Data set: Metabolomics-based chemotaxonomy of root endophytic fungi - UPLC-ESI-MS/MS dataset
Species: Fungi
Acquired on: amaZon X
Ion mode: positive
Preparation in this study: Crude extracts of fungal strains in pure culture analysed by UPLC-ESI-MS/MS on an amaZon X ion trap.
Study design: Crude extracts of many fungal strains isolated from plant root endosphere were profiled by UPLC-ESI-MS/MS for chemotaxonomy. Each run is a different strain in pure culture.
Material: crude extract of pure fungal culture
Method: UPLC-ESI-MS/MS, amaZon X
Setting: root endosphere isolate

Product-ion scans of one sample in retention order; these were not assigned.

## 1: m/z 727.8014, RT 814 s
|质荷比|相对强度|
|---:|---:|
|312.903|7|
|319.177|3|
|359.044|4|
|470.978|61|
|471.983|16|
|599.424|5|
|617.342|3|
|623.315|3|
|639.308|4|
|644.936|4|
|665.360|3|
|667.359|100|
|668.370|35|
|669.360|10|
|689.345|4|
|691.473|4|
|709.385|5|

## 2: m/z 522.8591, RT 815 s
|质荷比|相对强度|
|---:|---:|
|264.078|3|
|270.187|73|
|271.214|14|
|296.204|3|
|298.232|100|
|299.243|17|
|476.932|3|

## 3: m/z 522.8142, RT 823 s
|质荷比|相对强度|
|---:|---:|
|268.145|9|
|269.835|8|
|270.176|76|
|271.181|24|
|296.102|12|
|298.213|100|
|299.145|22|
|391.053|8|
|395.190|17|
|397.185|10|
|432.991|16|
|436.999|9|
|437.435|9|
|454.994|8|
|475.163|10|
|477.197|67|
|478.429|9|
|521.210|7|

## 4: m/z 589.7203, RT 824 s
|质荷比|相对强度|
|---:|---:|
|290.991|21|
|295.023|17|
|309.034|50|
|318.971|23|
|363.179|28|
|447.170|20|
|461.135|94|
|467.133|17|
|473.113|21|
|477.116|40|
|497.116|16|
|506.148|19|
|507.084|33|
|527.106|17|
|571.433|21|
|572.303|22|
|573.294|31|
|587.330|100|

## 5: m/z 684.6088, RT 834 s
|质荷比|相对强度|
|---:|---:|
|227.043|52|
|315.181|33|
|379.399|41|
|493.201|100|
|513.134|38|
|516.522|36|
|543.241|36|
|553.459|31|
|557.204|36|
|583.397|32|
|603.018|30|
|603.230|31|
|615.347|94|
|616.449|31|
|648.327|37|
|649.218|62|
|667.434|49|
|682.601|35|

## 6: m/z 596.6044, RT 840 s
|质荷比|相对强度|
|---:|---:|
|227.096|100|
|228.077|15|
|311.086|6|
|314.921|11|
|319.004|9|
|365.022|5|
|436.192|6|
|478.866|5|
|483.213|5|
|484.208|5|
|515.123|8|
|516.023|5|
|531.991|6|
|549.306|22|
|551.093|7|
|567.286|6|
|577.204|8|
|580.205|6|

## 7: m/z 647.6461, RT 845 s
|质荷比|相对强度|
|---:|---:|
|262.947|8|
|284.955|5|
|333.067|7|
|335.046|5|
|388.986|5|
|391.011|6|
|393.077|4|
|419.003|25|
|419.932|6|
|463.091|4|
|470.144|3|
|489.241|6|
|513.193|54|
|514.174|11|
|519.078|4|
|545.303|3|
|645.451|100|

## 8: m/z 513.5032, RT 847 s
|质荷比|相对强度|
|---:|---:|
|177.022|12|
|283.140|24|
|329.053|26|
|365.960|16|
|367.055|16|
|373.054|19|
|377.263|23|
|378.249|13|
|403.073|100|
|423.095|95|
|429.197|15|
|430.836|17|
|432.085|17|
|437.176|28|
|443.179|56|
|495.067|31|
|495.284|13|
|511.204|12|

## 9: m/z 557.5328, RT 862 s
|质荷比|相对强度|
|---:|---:|
|294.897|14|
|318.115|20|
|333.178|19|
|370.741|13|
|371.077|41|
|381.209|14|
|400.147|15|
|415.114|27|
|427.209|30|
|442.991|11|
|451.116|14|
|473.147|18|
|475.991|13|
|496.290|15|
|499.245|18|
|538.454|100|
|555.320|35|
|556.022|13|

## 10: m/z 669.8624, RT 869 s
|质荷比|相对强度|
|---:|---:|
|286.938|21|
|333.103|99|
|389.070|67|
|390.943|27|
|418.978|23|
|434.896|24|
|445.094|73|
|446.075|46|
|513.303|22|
|557.332|100|
|558.103|44|
|597.271|20|
|634.397|22|
|650.417|24|
|650.703|20|
|651.379|30|
|652.365|23|
|667.452|63|

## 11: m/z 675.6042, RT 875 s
|质荷比|相对强度|
|---:|---:|
|389.030|100|
|390.040|17|
|390.960|7|
|419.017|66|
|419.970|12|
|503.145|6|
|541.235|93|
|542.208|21|
|563.311|7|
|585.222|6|
|605.285|6|
|645.270|7|
|656.347|6|
|657.339|24|
|658.262|19|
|669.462|10|
|670.303|9|
|671.587|9|

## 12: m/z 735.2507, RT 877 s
|质荷比|相对强度|
|---:|---:|
|385.142|32|
|386.138|6|
|501.241|92|
|502.230|28|
|503.232|4|
|515.221|6|
|517.196|7|
|519.236|59|
|520.265|13|
|521.257|4|
|533.186|7|
|652.674|5|
|653.338|100|
|654.309|23|
|655.317|6|
|675.347|4|
|731.508|14|
|732.495|5|
